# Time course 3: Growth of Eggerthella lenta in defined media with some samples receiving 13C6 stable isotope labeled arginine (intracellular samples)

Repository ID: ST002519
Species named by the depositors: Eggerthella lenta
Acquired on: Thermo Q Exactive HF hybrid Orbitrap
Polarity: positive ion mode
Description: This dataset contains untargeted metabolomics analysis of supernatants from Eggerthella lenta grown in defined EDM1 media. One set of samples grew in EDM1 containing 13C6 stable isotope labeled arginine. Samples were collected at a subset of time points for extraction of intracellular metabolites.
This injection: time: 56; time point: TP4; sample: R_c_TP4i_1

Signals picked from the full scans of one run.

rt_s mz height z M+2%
299 326.920 2.5e5 - -
299 88.112 1.9e5 - -
299 182.976 1.8e5 - -
299 99.014 1.7e5 - -
299 178.144 1.3e5 - -
299 197.001 8.3e4 - -
299 146.984 4.2e4 - -
299 183.005 4.1e4 - -
299 110.060 4.1e4 - -
299 658.006 4.0e4 - -
299 214.109 3.3e5 - -
299 141.954 1.9e5 - -
299 184.990 8.3e4 - -
299 631.791 7.8e4 - -
299 357.824 6.8e4 - -
299 675.818 6.4e4 - -
299 372.275 4.7e4 - -
299 107.517 4.0e4 - -
299 336.803 4.0e4 - -
299 201.976 4.0e4 - -
300 658.208 5.7e4 - -
300 163.991 1.3e5 - -
300 122.964 7.0e4 - -
300 78.042 5.1e4 - -
300 213.975 4.9e4 - -
300 196.145 3.5e4 - -
301 343.296 9.8e4 - -
301 667.012 9.3e4 - -
301 214.052 7.0e4 - -
301 214.211 4.9e4 - -
301 154.123 4.2e4 - -
301 137.998 3.4e4 - -
301 360.820 3.2e4 - -
302 196.222 6.3e4 - -
302 684.623 5.6e4 - -
302 200.164 3.3e4 - -
302 215.104 1.0e5 - -
302 214.060 1.0e5 - -
302 184.540 8.5e4 - -
303 172.170 2.3e5 - -
303 139.087 8.0e4 - -
303 135.102 4.7e4 - -
303 702.635 4.6e4 - -
303 693.228 3.7e4 - -
303 275.277 3.5e4 - -
303 154.967 3.4e4 - -
303 89.042 1.1e5 - -
303 196.156 1.0e5 - -
303 214.129 8.8e4 - -
303 214.047 7.4e4 - -
303 106.069 7.4e4 - -
304 198.177 2.5e5 - -
304 183.985 1.4e5 - -
304 99.014 1.3e5 - -
304 182.940 4.5e4 - -
304 462.146 4.2e4 - -
304 183.032 3.8e4 - -
304 179.064 3.6e4 - -
304 147.952 3.2e4 - -
304 215.104 1.2e5 - -
304 141.967 8.7e4 - -
304 214.123 7.4e4 - -
304 141.929 6.6e4 - -
304 109.022 6.6e4 - -
304 702.233 6.3e4 - -
304 141.991 6.1e4 - -
304 215.109 5.4e4 - -
304 164.107 3.5e4 - -
304 702.434 3.1e4 - -
305 334.223 1.6e5 - -
305 197.168 1.1e5 - -
305 241.228 4.1e4 - -
305 91.042 3.3e4 - -
305 141.965 2.2e5 - -
305 182.995 1.8e5 - -
305 74.099 1.5e5 - -
305 218.175 7.2e4 - -
305 204.123 5.5e4 - -
305 141.971 5.3e4 - -
305 112.967 4.7e4 - -
305 195.186 4.6e4 - -
305 171.113 3.6e4 - -
305 536.727 3.4e4 - -
305 200.185 3.1e4 - -
306 97.514 1.5e5 - -
306 196.154 8.3e4 - -
306 130.098 5.0e4 - -
306 258.886 4.2e4 - -
306 214.312 3.8e4 - -
306 145.105 3.7e4 - -
306 187.985 3.7e4 - -
306 227.220 3.3e4 - -
307 74.094 1.4e5 - -
307 98.014 8.7e4 - -
307 214.040 5.4e4 - -
307 233.122 5.3e4 - -
307 97.965 4.7e4 - -
307 651.680 4.5e4 - -
307 542.700 4.1e4 - -
307 300.897 4.0e4 - -
308 110.522 7.5e4 - -
308 127.098 5.4e4 - -
308 215.036 4.1e4 - -
308 174.113 5.6e4 - -
308 200.164 4.8e4 - -
308 140.107 4.1e4 - -
308 109.522 3.3e4 - -
308 331.917 3.1e4 - -
309 196.183 8.9e4 - -
309 654.239 4.6e4 - -
309 144.113 4.1e4 - -
309 316.797 3.9e4 - -
309 68.994 3.1e4 - -
309 89.507 3.0e5 - -
309 198.177 2.8e5 - -
309 141.954 2.1e5 - -
309 182.976 1.7e5 - -
309 83.060 1.4e5 - -
309 96.961 1.2e5 - -
309 192.123 9.2e4 - -
309 196.219 6.1e4 - -
309 632.393 5.8e4 - -
309 182.969 5.7e4 - -
309 141.989 5.0e4 - -
309 226.192 4.8e4 - -
309 223.054 4.5e4 - -
309 115.095 3.1e4 - -
310 214.145 2.8e5 - -
310 213.869 4.8e4 - -
310 371.316 3.9e4 - -
310 462.147 3.9e4 - -
311 214.112 2.6e5 - -
311 214.064 1.5e5 - -
311 214.036 1.3e5 - -
311 60.057 8.9e4 - -
311 214.119 8.4e4 - -
311 214.977 7.8e4 - -
311 196.189 4.9e4 - -
311 111.055 4.6e4 - -
311 194.118 4.2e4 - -
311 542.701 4.0e4 - -
312 265.191 9.7e4 - -
312 76.039 6.2e4 - -
312 168.920 3.9e4 - -
313 214.150 2.3e5 - -
313 358.259 4.8e4 - -
314 214.032 3.2e5 - -
314 73.065 3.0e5 - -
314 198.177 2.4e5 - -
314 130.050 8.5e4 - -
314 101.096 7.9e4 - -
314 213.968 4.1e4 - -
314 141.953 1.4e5 - -
314 198.195 8.1e4 - -
314 214.131 6.9e4 - -
314 109.076 3.5e4 - -
315 119.090 1.0e5 - -
315 196.120 7.0e4 - -
315 431.824 4.0e4 - -
316 99.014 1.2e5 - -
316 197.169 8.0e4 - -
316 195.186 4.2e4 - -
316 182.995 1.4e5 - -
316 60.058 1.2e5 - -
316 215.105 1.2e5 - -
316 100.078 4.1e4 - -
316 180.150 3.5e4 - -
316 196.145 3.4e4 - -
316 363.790 3.1e4 - -
317 214.137 5.6e4 - -
317 129.066 4.2e4 - -
317 184.145 4.0e4 - -
317 210.185 3.7e4 - -
317 116.090 3.2e4 - -
318 320.207 7.8e4 - -
318 181.139 5.1e4 - -
318 258.886 4.0e4 - -
318 357.824 3.8e4 - -
318 158.081 3.5e4 - -
318 214.123 9.4e4 - -
318 219.048 6.3e4 - -
318 74.085 6.1e4 - -
318 198.174 5.4e4 - -
318 562.344 5.4e4 - -
318 230.248 4.7e4 - -
318 141.929 4.7e4 - -
318 354.769 3.7e4 - -
318 140.966 3.6e4 - -
318 338.342 3.5e4 - -
318 462.147 3.4e4 - -
319 61.048 4.5e4 - -
319 146.984 3.1e4 - -
319 200.074 4.6e4 - -
320 196.222 6.9e4 - -
320 215.109 4.6e4 - -
320 97.076 7.2e4 - -
320 112.076 4.6e4 - -
320 406.306 4.0e4 - -
320 118.070 3.6e4 - -
320 106.050 3.5e4 - -
320 132.066 3.3e4 - -
320 434.822 3.3e4 - -
321 214.144 2.5e5 - -
321 214.029 2.0e5 - -
321 117.102 1.1e5 - -
321 198.160 8.3e4 - -
321 228.105 7.5e4 - -
321 214.977 7.3e4 - -
321 196.218 6.1e4 - -
321 135.102 3.5e4 - -
321 197.166 3.3e4 - -
321 157.097 3.2e4 - -
322 115.087 4.2e5 - -
322 141.990 4.9e4 - -
322 183.031 4.2e4 - -
322 88.022 3.5e4 - -
322 228.233 3.5e4 - -
322 198.237 3.3e4 - -
322 151.097 3.2e4 - -
322 131.118 3.1e5 - -
322 141.954 1.1e5 - -
322 213.208 6.7e4 - -
322 277.860 6.0e4 - -
322 313.143 5.8e4 - -
322 209.092 5.0e4 - -
322 146.060 4.1e4 - -
322 97.040 4.1e4 - -
322 300.202 3.6e4 - -
322 320.884 3.4e4 - -
322 80.050 3.4e4 - -
322 304.902 3.3e4 - -
323 214.109 3.6e5 - -
323 198.177 2.6e5 - -
323 141.952 1.3e5 - -
323 182.976 1.1e5 - -
323 152.047 8.6e4 - -
323 392.247 7.9e4 - -
323 584.357 7.7e4 - -
323 214.152 6.3e4 - -
323 165.114 4.9e4 - -
323 173.128 4.8e4 - -
323 246.243 4.7e4 - -
323 650.396 4.6e4 - -
323 111.985 4.4e4 - -
323 89.071 4.1e4 - -
323 183.000 4.0e4 - -
323 518.317 3.8e4 - -
323 505.750 3.4e4 - -
323 143.959 3.0e5 - -
323 302.196 1.5e5 - -
323 214.060 9.5e4 - -
323 196.156 9.4e4 - -
323 195.994 4.5e4 - -
323 213.867 4.1e4 - -
323 179.064 4.0e4 - -
323 196.150 4.0e4 - -
323 208.170 3.8e4 - -
323 160.116 3.2e4 - -
324 258.170 3.2e5 1 -
324 159.027 4.9e4 - -
325 437.797 4.3e4 - -
325 112.018 3.8e4 - -
326 127.073 1.4e5 - -
326 293.191 8.5e4 - -
326 74.108 6.5e4 - -
326 197.002 3.6e4 - -
326 170.081 3.4e4 - -
326 68.994 3.2e4 - -
326 214.119 1.0e5 - -
326 214.124 8.7e4 - -
327 88.112 1.1e5 - -
327 227.220 3.7e4 - -
327 214.126 8.7e4 - -
327 180.150 3.2e4 - -
327 91.042 3.1e4 - -
329 99.014 9.2e4 - -
329 156.138 3.5e4 - -
329 214.067 2.0e5 - -
329 76.076 1.4e5 - -
329 182.976 8.5e4 - -
329 97.971 4.5e4 - -
329 223.054 4.4e4 - -
329 313.929 3.5e4 - -
329 562.845 3.5e4 - -
329 73.089 3.4e4 - -
329 100.510 3.4e4 - -
329 176.144 3.2e4 - -
329 126.055 3.1e4 - -
330 214.033 3.3e5 - -
330 214.052 1.1e5 - -
330 196.120 7.0e4 - -
330 392.291 5.1e4 - -
330 136.076 5.0e4 - -
330 200.074 4.2e4 - -
330 460.781 4.1e4 - -
330 178.159 4.0e4 - -
330 407.823 3.4e4 - -
330 141.967 9.1e4 - -
330 118.069 5.0e4 - -
331 198.196 8.0e4 - -
331 141.969 4.3e4 - -
331 237.232 3.9e4 - -
331 80.050 3.5e4 - -
331 100.078 3.3e4 - -
331 332.912 3.2e4 - -
332 121.065 8.1e4 - -
332 251.175 7.3e4 - -
332 214.064 1.2e5 - -
332 100.932 1.2e5 - -
332 628.383 4.6e4 - -
332 106.050 4.2e4 - -
332 246.243 3.9e4 - -
332 140.967 3.7e4 - -
332 160.116 3.3e4 - -
332 300.897 3.1e4 - -
333 214.145 2.7e5 1 -
333 214.112 2.5e5 - -
333 293.191 1.0e5 2 -
333 196.152 8.5e4 - -
333 196.184 7.9e4 - -
333 306.191 7.3e4 - -
333 213.208 6.9e4 - -
333 97.971 5.1e4 - -
333 196.218 5.1e4 - -
333 184.134 3.3e4 - -
333 110.020 4.1e5 - -
333 263.217 1.3e5 - -
333 606.370 5.8e4 2 -
333 196.189 4.8e4 - -
333 224.989 4.7e4 - -
334 354.769 4.1e4 - -
334 184.145 3.6e4 - -
334 137.108 3.2e4 - -
335 196.159 1.9e5 - -
335 90.091 1.5e5 - -
335 404.816 4.5e4 - -
335 156.113 4.0e4 - -
336 63.804 1.8e5 - -
336 63.805 1.2e5 - -
336 63.929 5.9e4 - -
336 183.985 5.3e4 - -
336 63.930 4.8e4 - -
336 135.102 3.6e4 - -
336 99.948 3.5e4 - -
336 146.118 9.2e4 - -
336 210.125 8.1e4 - -
336 434.781 6.6e4 2 -
336 540.330 3.4e4 - -
336 206.067 3.2e4 - -
337 214.067 1.7e5 - -
337 158.019 5.3e4 - -
337 74.072 3.8e4 - -
337 60.058 1.6e5 - -
337 214.977 8.1e4 - -
337 214.057 7.7e4 - -
337 74.109 4.9e4 - -
338 214.035 2.6e5 - -
338 208.170 4.3e4 - -
338 141.102 4.1e4 - -
339 141.952 8.7e4 - -
339 254.223 6.4e4 - -
339 343.212 4.6e4 - -
339 584.859 4.2e4 - -
339 226.192 3.6e4 - -
339 70.065 3.3e5 - -
339 214.148 3.1e5 1 -
339 196.220 6.0e4 - -
339 233.122 4.7e4 - -
339 196.943 3.2e4 - -
340 199.181 2.3e5 - -
340 182.995 6.8e4 - -
340 60.064 4.1e5 - -
340 112.087 1.7e5 - -
340 215.104 1.1e5 - -
340 99.014 6.7e4 - -
340 160.031 4.0e4 - -
340 110.522 3.3e4 - -
341 495.416 1.0e5 - -
341 62.052 6.8e4 - -
341 62.053 4.3e4 - -
342 378.275 3.8e5 1 -
342 185.165 2.8e5 1 -
342 233.122 6.5e4 - -
342 536.165 4.1e4 - -
342 437.797 4.0e4 - -
342 114.091 3.8e5 - -
342 141.954 6.6e4 - -
342 110.060 4.5e4 - -
342 181.170 3.5e4 - -
343 214.031 3.0e5 1 -
343 142.004 1.9e5 - -
343 434.781 9.9e4 - -
343 74.085 5.8e4 - -
343 139.998 3.5e4 - -
343 218.084 3.3e4 - -
343 119.071 3.1e4 - -
343 196.118 5.8e4 - -
343 355.877 5.3e4 - -
343 239.149 4.5e4 - -
343 154.967 4.3e4 - -
